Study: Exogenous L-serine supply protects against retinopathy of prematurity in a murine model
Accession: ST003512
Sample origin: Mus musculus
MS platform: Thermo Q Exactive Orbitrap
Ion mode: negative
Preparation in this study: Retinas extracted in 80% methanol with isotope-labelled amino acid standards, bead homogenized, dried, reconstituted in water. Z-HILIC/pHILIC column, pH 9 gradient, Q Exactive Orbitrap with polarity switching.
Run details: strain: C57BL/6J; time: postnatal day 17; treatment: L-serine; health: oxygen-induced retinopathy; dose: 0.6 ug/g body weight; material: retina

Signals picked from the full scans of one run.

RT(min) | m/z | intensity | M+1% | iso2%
13.71 | 633.125 | 3.8e4 | - | -
13.71 | 244.951 | 2.2e4 | - | -
13.71 | 226.940 | 1.4e4 | - | -
13.73 | 379.068 | 3.9e4 | - | -
13.73 | 304.077 | 1.5e4 | - | -
13.75 | 85.028 | 1.0e5 | - | -
13.75 | 294.992 | 6.8e4 | 9 | -
13.75 | 125.023 | 3.3e4 | - | -
13.75 | 396.600 | 2.0e4 | - | -
13.75 | 360.010 | 1.7e4 | - | -
13.75 | 488.133 | 1.7e4 | - | -
13.75 | 154.997 | 1.4e4 | - | -
13.75 | 94.996 | 1.4e4 | - | -
13.75 | 99.007 | 1.3e4 | - | -
13.75 | 362.121 | 1.3e4 | - | -
13.78 | 277.032 | 9.0e4 | - | -
13.78 | 361.006 | 7.6e4 | 9 | -
13.78 | 359.118 | 4.6e4 | - | -
13.78 | 283.029 | 4.2e4 | - | -
13.78 | 278.980 | 4.2e4 | - | -
13.78 | 366.108 | 3.5e4 | - | -
13.78 | 201.037 | 3.2e4 | - | -
13.78 | 320.074 | 2.2e4 | - | -
13.78 | 94.962 | 2.0e4 | - | -
13.78 | 299.014 | 2.0e4 | - | -
13.78 | 141.018 | 1.5e4 | - | -
13.80 | 146.044 | 4.5e4 | - | -
13.80 | 132.029 | 4.1e4 | - | -
13.80 | 217.988 | 3.2e4 | - | -
13.80 | 221.011 | 3.0e4 | - | -
13.80 | 235.012 | 2.3e4 | - | -
13.80 | 181.108 | 1.7e4 | - | -
13.80 | 530.171 | 1.4e4 | - | -
13.80 | 226.095 | 1.3e4 | - | -
13.80 | 81.044 | 1.2e4 | - | -
13.82 | 154.061 | 1.0e5 | 6 | -
13.82 | 126.002 | 1.8e4 | - | -
13.82 | 110.071 | 1.2e4 | - | -
13.84 | 147.028 | 6.8e4 | - | -
13.84 | 190.972 | 4.9e4 | - | -
13.87 | 191.066 | 7.2e4 | - | -
13.87 | 293.996 | 1.5e4 | - | -
13.87 | 96.986 | 1.2e4 | - | -
13.89 | 266.087 | 7.2e4 | 7 | -
13.89 | 304.060 | 3.6e4 | - | -
13.89 | 237.006 | 1.4e4 | - | -
13.91 | 364.064 | 1.3e4 | - | -
13.93 | 87.007 | 7.6e4 | - | -
13.93 | 117.018 | 3.5e4 | - | -
13.93 | 195.904 | 3.5e4 | - | -
13.93 | 295.965 | 1.4e4 | - | -
13.97 | 134.046 | 3.5e4 | - | -
13.97 | 358.053 | 2.0e4 | - | -
14.01 | 87.007 | 5.9e4 | - | -
14.04 | 422.086 | 4.5e4 | 15 | -
14.06 | 134.046 | 3.9e4 | - | -
14.06 | 404.130 | 3.9e4 | 16 | -
14.06 | 260.124 | 3.7e4 | 13 | -
14.08 | 427.052 | 6.3e4 | 12 | -
14.08 | 118.050 | 2.1e4 | - | -
14.08 | 426.056 | 1.5e4 | - | -
14.08 | 503.160 | 1.3e4 | - | -
14.10 | 130.050 | 1.6e4 | - | -
14.13 | 173.008 | 6.0e4 | - | -
14.13 | 134.046 | 3.3e4 | - | -
14.17 | 328.045 | 5.1e4 | 18 | -
14.17 | 203.018 | 1.4e4 | - | -
14.22 | 234.912 | 9.3e4 | - | -
14.26 | 194.938 | 1.7e4 | - | -
14.28 | 87.007 | 5.2e4 | - | -
14.28 | 274.140 | 4.8e4 | 11 | -
14.28 | 320.977 | 2.7e4 | - | -
14.31 | 252.923 | 8.1e4 | - | -
14.31 | 94.996 | 2.4e4 | - | -
14.31 | 94.963 | 1.7e4 | - | -
14.31 | 196.927 | 1.3e4 | - | -
14.31 | 116.950 | 1.2e4 | - | -
14.33 | 740.186 | 9.5e4 | 28 | 7
14.33 | 297.971 | 1.4e4 | - | -
14.33 | 194.945 | 1.3e4 | - | -
14.33 | 236.987 | 1.2e4 | - | -
14.35 | 118.917 | 4.4e4 | - | -
14.35 | 369.588 | 4.0e4 | 41 | -
14.35 | 254.912 | 1.9e4 | - | -
14.35 | 497.064 | 1.8e4 | - | -
14.35 | 254.980 | 1.8e4 | - | -
14.37 | 173.008 | 1.0e5 | - | -
14.37 | 119.975 | 1.7e4 | - | -
14.37 | 132.055 | 1.5e4 | - | -
14.40 | 190.971 | 3.1e4 | - | -
14.40 | 116.905 | 1.3e4 | - | -
14.44 | 143.914 | 3.6e4 | - | -
14.44 | 152.926 | 1.6e4 | - | -
14.47 | 239.114 | 3.1e4 | - | -
14.47 | 121.028 | 1.7e4 | - | -
14.49 | 176.894 | 1.6e4 | - | -
14.51 | 94.962 | 2.6e4 | - | -
14.51 | 116.904 | 1.6e4 | - | -
14.51 | 194.855 | 1.2e4 | - | -
14.56 | 116.950 | 1.6e4 | - | -
14.58 | 94.996 | 2.7e4 | - | -
14.58 | 190.972 | 1.2e4 | - | -
14.60 | 80.964 | 2.9e4 | - | -
14.62 | 236.951 | 3.0e4 | - | -
14.62 | 183.999 | 2.0e4 | - | -
14.62 | 196.903 | 1.9e4 | - | -
14.62 | 294.028 | 1.3e4 | - | -
14.65 | 118.925 | 3.7e4 | - | -
14.67 | 196.927 | 1.5e4 | - | -
14.72 | 173.956 | 8.4e4 | - | -
14.72 | 178.982 | 1.5e4 | - | -
14.72 | 172.915 | 1.1e4 | - | -
14.74 | 192.910 | 6.4e4 | - | -
14.74 | 216.927 | 1.4e4 | - | -
14.76 | 176.894 | 1.9e4 | - | -
14.76 | 116.949 | 1.4e4 | - | -
14.79 | 196.901 | 3.1e4 | - | -
14.79 | 177.902 | 2.5e4 | - | -
14.83 | 208.533 | 2.3e4 | - | -
14.83 | 356.386 | 2.0e4 | 42 | -
14.85 | 260.512 | 7.3e4 | 17 | -
14.85 | 99.924 | 6.1e4 | - | -
14.85 | 484.047 | 5.4e4 | 13 | -
14.85 | 273.890 | 3.8e4 | - | -
14.85 | 308.506 | 3.4e4 | 21 | -
14.85 | 196.893 | 3.0e4 | - | -
14.85 | 522.032 | 2.5e4 | - | -
14.85 | 382.099 | 2.4e4 | - | -
14.85 | 330.900 | 2.1e4 | - | -
14.85 | 270.019 | 1.6e4 | - | -
14.85 | 274.871 | 1.2e4 | - | -
14.88 | 269.517 | 1.0e5 | - | -
14.88 | 312.890 | 3.1e4 | - | -
14.88 | 485.133 | 2.3e4 | - | -
14.88 | 546.074 | 2.1e4 | - | -
14.88 | 513.164 | 1.5e4 | - | -
14.88 | 239.870 | 1.5e4 | - | -
14.88 | 236.869 | 1.4e4 | - | -
14.88 | 139.006 | 1.4e4 | - | -
14.88 | 242.871 | 1.3e4 | - | -
14.90 | 240.869 | 4.2e4 | - | -
14.90 | 238.869 | 2.7e4 | - | -
14.90 | 665.213 | 2.7e4 | 33 | -
14.90 | 237.870 | 2.4e4 | - | -
14.90 | 234.871 | 2.2e4 | - | -
14.99 | 79.956 | 5.4e4 | - | -
14.99 | 113.935 | 4.9e4 | - | -
14.99 | 134.918 | 1.5e4 | - | -
14.99 | 190.971 | 1.3e4 | - | -
14.99 | 364.878 | 1.2e4 | - | -
15.11 | 273.882 | 2.3e4 | - | -
15.13 | 94.963 | 2.6e4 | - | -
15.16 | 172.916 | 1.5e4 | - | -
15.16 | 116.904 | 1.5e4 | - | -
15.16 | 192.918 | 1.2e4 | - | -
15.18 | 209.008 | 2.8e4 | - | -
15.18 | 148.050 | 2.4e4 | - | -
15.18 | 136.050 | 2.3e4 | - | -
15.20 | 165.018 | 3.5e4 | - | -
15.20 | 120.055 | 2.1e4 | - | -
15.20 | 133.050 | 2.0e4 | - | -
15.20 | 157.050 | 1.9e4 | - | -
15.20 | 82.040 | 1.5e4 | - | -
15.20 | 175.061 | 1.2e4 | - | -
15.23 | 116.950 | 1.5e4 | - | -
15.25 | 197.992 | 1.4e4 | - | -
15.27 | 237.906 | 3.3e4 | - | -
15.27 | 203.102 | 2.0e4 | - | -
15.27 | 499.148 | 1.9e4 | - | -
15.27 | 176.894 | 1.6e4 | - | -
15.29 | 134.972 | 2.2e4 | - | -
15.29 | 368.998 | 1.3e4 | - | -
15.32 | 196.975 | 2.9e4 | - | -
15.32 | 336.897 | 1.5e4 | - | -
15.32 | 256.894 | 1.2e4 | - | -
15.34 | 130.040 | 2.0e4 | - | -
15.34 | 171.066 | 1.7e4 | - | -
15.34 | 159.066 | 1.7e4 | - | -
15.34 | 208.933 | 1.5e4 | - | -
15.34 | 147.066 | 1.4e4 | - | -
15.36 | 233.923 | 2.6e4 | - | -
15.36 | 156.942 | 1.7e4 | - | -
15.36 | 186.077 | 1.4e4 | - | -
15.36 | 222.914 | 1.3e4 | - | -
15.39 | 521.982 | 2.0e4 | - | -
15.39 | 196.927 | 1.5e4 | - | -
15.41 | 83.024 | 5.8e4 | - | -
15.41 | 109.039 | 5.4e4 | - | -
15.41 | 145.050 | 3.3e4 | - | -
15.41 | 163.061 | 2.9e4 | - | -
15.41 | 120.019 | 2.6e4 | - | -
15.41 | 156.943 | 2.6e4 | - | -
15.41 | 121.050 | 2.5e4 | - | -
15.41 | 105.044 | 1.6e4 | - | -
15.41 | 110.035 | 1.6e4 | - | -
15.41 | 150.066 | 1.4e4 | - | -
15.41 | 134.035 | 1.3e4 | - | -
15.41 | 108.019 | 1.3e4 | - | -
15.41 | 162.066 | 1.2e4 | - | -
15.41 | 175.061 | 1.2e4 | - | -
